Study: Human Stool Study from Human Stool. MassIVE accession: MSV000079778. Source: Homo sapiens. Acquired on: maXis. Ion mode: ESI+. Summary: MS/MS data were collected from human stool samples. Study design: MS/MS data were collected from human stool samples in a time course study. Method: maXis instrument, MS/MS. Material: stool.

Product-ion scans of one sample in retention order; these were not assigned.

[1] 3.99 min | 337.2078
159.0919 100
129.1031 92
132.0816 56
170.0615 38
157.1340 35
130.0672 33
186.1234 27
120.0807 24
141.1032 23
160.0969 19
130.1042 16
187.0906 15
196.1017 14
180.1019 14

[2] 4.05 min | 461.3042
461.3046 100
415.2987 53
332.2256 26
416.3038 16
333.2272 14
397.2878 13
129.1041 6
120.0810 4
444.2971 4
398.2851 4
159.0908 4
446.3333 4
399.2986 4
180.1025 3

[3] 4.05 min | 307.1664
164.0720 100
138.0928 69
136.0763 69
180.1028 41
182.0789 14
137.0817 13
201.1214 11
162.0925 10
134.1003 9
176.0768 9
177.0556 9
124.0770 9
111.0535 8
120.0820 8

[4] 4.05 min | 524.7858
171.1499 100
136.0768 92
256.1459 41
344.1862 36
199.1450 32
175.1186 26
159.0917 24
404.2269 24
303.1779 18
344.6847 18
172.1528 17
284.1387 14
387.2032 14
268.1403 14

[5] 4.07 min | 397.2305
173.1294 100
129.1033 69
244.1309 33
226.1192 30
120.0816 30
209.0925 24
391.2001 16
233.1658 12
174.1319 10
258.1615 10
304.1663 10
295.1678 9
373.1885 9
128.1075 9

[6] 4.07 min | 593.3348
133.0856 100
177.1122 90
180.1046 64
134.0907 48
254.1183 36
263.1425 35
120.0814 32
183.1489 30
173.1327 30
136.0732 27
185.1650 24
283.1443 23
250.1268 22
270.1758 22

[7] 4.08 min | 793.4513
129.1026 100
244.1308 83
591.3236 64
793.4589 62
173.1283 40
704.3986 34
201.1279 32
209.0942 31
593.3371 30
592.3259 29
244.1004 29
391.1953 29
573.3102 28
316.1524 27

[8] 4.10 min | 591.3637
133.0863 100
287.0545 40
180.1054 35
183.1498 34
177.1141 32
129.1069 31
188.1006 31
251.0762 29
418.1856 26
159.0939 25
275.1717 25
403.1428 24
187.0790 23
213.1588 23

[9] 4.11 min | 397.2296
129.1032 100
173.1285 92
120.0808 50
244.1306 39
226.1211 33
201.1213 29
373.1893 28
209.0962 27
391.1976 25
174.1338 21
233.1639 21
304.1676 19
236.1422 19
139.0845 18

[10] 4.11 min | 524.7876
120.0828 100
136.0775 76
171.1504 70
404.2317 54
209.1049 51
237.1233 48
180.1023 44
344.1894 42
245.0799 41
110.0718 38
203.0643 36
192.0770 34
191.1193 33
256.1406 33

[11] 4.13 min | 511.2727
120.0815 100
312.1913 64
215.1410 55
194.1177 50
231.1131 50
186.1308 46
182.1186 45
307.2007 45
389.2026 44
147.0748 43
509.2073 41
186.0898 40
136.0764 40
183.1467 36

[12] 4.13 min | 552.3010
129.1021 100
227.1049 96
211.1429 91
120.0805 80
229.1208 78
183.1487 76
199.1103 65
110.0710 58
155.0835 55
284.1247 52
136.0772 49
183.1127 49
493.2016 48
118.0875 47
